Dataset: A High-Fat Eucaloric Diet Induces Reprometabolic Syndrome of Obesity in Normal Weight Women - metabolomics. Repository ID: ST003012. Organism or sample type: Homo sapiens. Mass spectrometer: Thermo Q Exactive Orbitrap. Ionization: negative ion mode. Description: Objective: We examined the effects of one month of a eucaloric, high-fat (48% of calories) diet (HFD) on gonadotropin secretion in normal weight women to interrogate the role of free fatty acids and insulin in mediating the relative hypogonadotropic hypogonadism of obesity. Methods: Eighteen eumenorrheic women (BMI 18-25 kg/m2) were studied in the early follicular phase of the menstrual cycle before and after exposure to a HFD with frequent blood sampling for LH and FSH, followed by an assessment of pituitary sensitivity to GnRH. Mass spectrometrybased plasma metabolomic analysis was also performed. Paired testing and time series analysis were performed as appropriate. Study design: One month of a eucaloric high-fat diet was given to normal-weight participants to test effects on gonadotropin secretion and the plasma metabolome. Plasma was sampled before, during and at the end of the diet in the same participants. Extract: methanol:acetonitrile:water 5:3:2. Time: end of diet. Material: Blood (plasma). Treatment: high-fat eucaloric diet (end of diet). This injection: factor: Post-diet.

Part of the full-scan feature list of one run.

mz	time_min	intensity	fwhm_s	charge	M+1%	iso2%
287.063	1.83	8.5e4	3	-	-	-
311.654	1.83	8.2e4	2	-	-	-
196.901	1.83	5.8e4	5	-	-	-
190.073	1.83	4.0e4	7	-	-	-
135.066	1.83	3.7e4	6	-	-	-
177.094	1.83	2.2e5	3	-	-	-
93.000	1.83	1.6e5	8	-	-	-
237.116	1.83	1.3e5	4	-	-	-
293.179	1.83	7.8e4	2	-	-	-
192.911	1.83	6.8e4	6	-	-	-
172.142	1.83	3.4e4	2	-	-	-
329.047	1.84	1.2e5	6	-	-	-
343.995	1.84	1.1e5	12	-	-	-
355.029	1.84	1.0e5	4	-	-	-
255.196	1.84	6.5e4	3	-	-	-
137.891	1.84	5.8e4	1	-	-	-
141.055	1.84	5.7e4	4	-	-	-
190.050	1.84	4.5e4	3	-	-	-
151.039	1.84	3.1e4	2	-	-	-
135.970	1.84	3.3e5	14	-	-	-
223.101	1.84	3.0e5	4	-	-	-
180.972	1.84	2.9e5	7	-	-	-
353.032	1.84	2.8e5	4	-	-	-
73.028	1.84	2.5e5	34	-	-	-
195.905	1.84	2.4e5	3	-	-	-
323.039	1.84	1.9e5	5	-	-	-
434.991	1.84	1.8e5	3	1	42	92
423.028	1.84	1.7e5	4	-	-	-
416.981	1.84	1.4e5	3	-	-	-
243.197	1.84	1.1e5	4	-	-	-
118.917	1.84	1.1e5	6	-	-	-
272.884	1.84	9.8e4	3	-	-	-
183.175	1.84	9.5e4	4	-	-	-
162.019	1.84	7.9e4	5	-	-	-
263.056	1.84	7.1e4	4	-	-	-
327.094	1.84	4.7e4	4	-	-	-
383.007	1.85	1.5e5	5	-	-	-
134.957	1.85	1.4e5	2	-	-	-
116.933	1.85	1.2e5	15	-	-	-
155.082	1.85	9.0e4	2	-	-	-
277.034	1.85	7.8e4	4	-	-	-
431.048	1.85	6.3e4	3	-	-	-
310.163	1.85	5.2e4	2	-	-	-
217.854	1.85	5.1e4	5	-	-	-
347.004	1.85	5.1e4	5	-	-	-
156.998	1.85	4.8e4	10	-	-	-
343.140	1.85	3.5e5	2	-	-	-
375.053	1.85	2.9e5	5	-	-	-
222.066	1.85	1.9e5	4	-	-	-
209.085	1.85	1.7e5	4	-	-	-
380.051	1.85	1.2e5	4	-	-	-
378.996	1.85	1.0e5	5	-	-	-
256.847	1.85	8.7e4	9	-	-	-
391.027	1.85	6.2e4	3	-	-	-
329.234	1.85	5.6e4	2	-	-	-
397.022	1.85	5.1e4	2	-	-	-
225.223	1.85	4.7e4	3	-	-	-
111.044	1.85	4.5e4	4	-	-	-
359.011	1.86	4.1e5	3	-	-	-
321.027	1.86	2.8e5	4	-	-	-
381.048	1.86	2.2e5	4	-	-	-
184.915	1.86	2.0e5	11	-	-	-
505.106	1.86	1.5e5	3	-	-	-
357.156	1.86	1.5e5	2	-	-	-
163.079	1.86	1.3e5	5	-	-	-
185.154	1.86	1.2e5	7	-	-	-
369.045	1.86	1.2e5	4	-	-	-
482.262	1.86	1.1e5	3	-	-	-
451.247	1.86	1.0e5	3	-	-	-
426.999	1.86	9.2e4	3	-	-	-
315.182	1.86	9.1e4	3	-	-	-
278.051	1.86	8.8e4	4	-	-	-
389.015	1.86	8.4e4	4	-	-	-
426.133	1.86	8.4e4	3	-	-	-
282.084	1.86	7.5e4	4	-	-	-
389.069	1.86	7.2e4	5	-	-	-
361.008	1.86	6.8e4	2	-	-	-
156.000	1.86	6.4e4	25	-	-	-
167.071	1.86	5.6e4	4	-	-	-
176.082	1.86	5.5e4	8	-	-	-
276.054	1.86	2.8e5	4	-	-	-
281.089	1.86	2.5e5	4	-	-	-
76.967	1.86	2.0e5	4	-	-	-
271.229	1.86	1.2e5	7	-	-	-
98.035	1.86	1.2e5	3	-	-	-
103.039	1.86	1.0e5	22	-	-	-
110.023	1.86	9.4e4	21	-	-	-
72.992	1.86	8.7e4	2	-	-	-
102.955	1.86	8.2e4	39	-	-	-
280.124	1.86	8.0e4	2	-	-	-
262.059	1.86	7.9e4	3	-	-	-
211.024	1.86	7.7e4	3	-	-	-
174.055	1.86	6.8e4	3	-	-	-
198.931	1.86	6.6e4	4	-	-	-
304.070	1.86	5.3e4	3	-	-	-
148.051	1.87	4.0e5	4	-	-	-
121.051	1.87	3.5e5	2	-	-	-
107.024	1.87	3.2e5	2	-	-	-
87.007	1.87	2.6e5	21	-	-	-
137.034	1.87	2.3e5	3	-	-	-
147.067	1.87	2.1e5	4	-	-	-
101.023	1.87	2.0e5	19	-	-	-
111.019	1.87	1.9e5	5	-	-	-
175.062	1.87	1.9e5	4	-	-	-
152.046	1.87	1.7e5	2	-	-	-
84.008	1.87	1.5e5	3	-	-	-
108.055	1.87	1.5e5	4	-	-	-
177.077	1.87	1.4e5	3	-	-	-
140.045	1.87	1.3e5	3	-	-	-
166.061	1.87	1.3e5	4	-	-	-
100.003	1.87	1.2e5	19	-	-	-
155.045	1.87	1.2e5	3	-	-	-
138.030	1.87	1.1e5	3	-	-	-
129.029	1.87	1.1e5	4	-	-	-
161.046	1.87	1.1e5	3	-	-	-
80.024	1.87	1.0e5	3	-	-	-
179.057	1.87	1.0e5	4	-	-	-
105.018	1.87	9.9e4	20	-	-	-
126.030	1.87	9.9e4	5	-	-	-
269.212	1.87	9.8e4	10	-	-	-
135.066	1.87	9.4e4	3	-	-	-
279.049	1.87	8.4e4	4	-	-	-
142.050	1.87	7.8e4	7	-	-	-
81.044	1.87	7.2e4	3	-	-	-
94.028	1.87	7.1e4	3	-	-	-
193.072	1.87	7.1e4	3	-	-	-
195.138	1.87	6.7e4	4	-	-	-
94.040	1.87	6.5e4	3	-	-	-
263.132	1.87	6.3e4	3	-	-	-
107.037	1.87	5.7e4	2	-	-	-
120.019	1.87	5.5e4	3	-	-	-
131.070	1.87	5.3e4	15	-	-	-
204.089	1.87	5.3e4	1	-	-	-
201.078	1.87	5.2e4	3	-	-	-
71.012	1.87	2.9e5	20	-	-	-
505.233	1.87	2.8e5	2	-	-	-
353.071	1.87	2.4e5	4	-	-	-
163.062	1.87	2.4e5	4	-	-	-
152.967	1.87	2.3e5	4	-	-	-
71.271	1.87	2.2e5	4	-	-	-
128.034	1.87	2.1e5	22	-	-	-
521.119	1.87	2.0e5	3	-	-	-
215.165	1.87	1.9e5	3	-	-	-
131.035	1.87	1.9e5	4	-	-	-
162.066	1.87	1.7e5	4	-	-	-
189.078	1.87	1.7e5	4	-	-	-
664.347	1.87	1.6e5	4	1	38	-
112.050	1.87	1.6e5	3	-	-	-
139.050	1.87	1.4e5	4	-	-	-
243.071	1.87	1.3e5	4	-	-	-
517.269	1.87	1.2e5	2	-	-	-
489.147	1.87	1.2e5	4	-	-	-
268.072	1.87	1.1e5	3	-	-	-
360.066	1.87	1.1e5	6	-	-	-
74.775	1.87	1.1e5	4	-	-	-
435.020	1.87	9.6e4	5	-	-	-
243.078	1.87	9.5e4	3	-	-	-
65.141	1.87	9.4e4	4	-	-	-
360.012	1.87	9.3e4	2	-	-	-
137.046	1.87	8.8e4	2	-	-	-
216.089	1.87	7.9e4	4	-	-	-
200.094	1.87	7.3e4	3	-	-	-
74.989	1.87	7.0e4	10	-	-	-
571.096	1.87	6.9e4	2	-	-	-
88.003	1.87	6.8e4	3	-	-	-
409.236	1.87	6.5e4	4	-	-	-
117.054	1.87	6.5e4	23	-	-	-
309.153	1.87	6.0e4	2	-	-	-
425.131	1.88	2.5e5	3	-	-	-
583.257	1.88	2.4e5	2	-	-	-
504.110	1.88	2.2e5	3	-	-	-
72.008	1.88	2.1e5	27	-	-	-
116.932	1.88	2.0e5	15	-	-	-
194.988	1.88	1.6e5	6	-	-	-
134.957	1.88	1.6e5	3	-	-	-
524.300	1.88	1.5e5	4	-	-	-
324.094	1.88	1.3e5	4	-	-	-
119.024	1.88	1.3e5	5	-	-	-
135.044	1.88	1.3e5	5	-	-	-
537.238	1.88	1.2e5	2	-	-	-
341.001	1.88	1.1e5	4	-	-	-
223.046	1.88	1.1e5	4	-	-	-
634.337	1.88	1.0e5	9	-	-	-
596.499	1.88	9.0e4	6	-	-	-
134.024	1.88	8.5e4	5	-	-	-
303.073	1.88	8.3e4	5	-	-	-
381.102	1.88	7.7e4	4	-	-	-
507.157	1.88	7.6e4	3	-	-	-
122.024	1.88	7.6e4	13	-	-	-
115.006	1.88	7.3e4	17	-	-	-
209.004	1.88	6.8e4	6	-	-	-
383.060	1.88	5.8e4	2	-	-	-
137.023	1.88	5.4e4	9	-	-	-
357.014	1.89	2.7e5	5	1	32	-
367.087	1.89	1.8e5	4	-	-	-
141.091	1.89	1.3e5	4	-	-	-
780.416	1.89	1.3e5	4	1	47	-
289.077	1.89	9.4e4	3	-	-	-
269.069	1.89	9.3e4	4	-	-	-
203.056	1.89	7.6e4	4	-	-	-
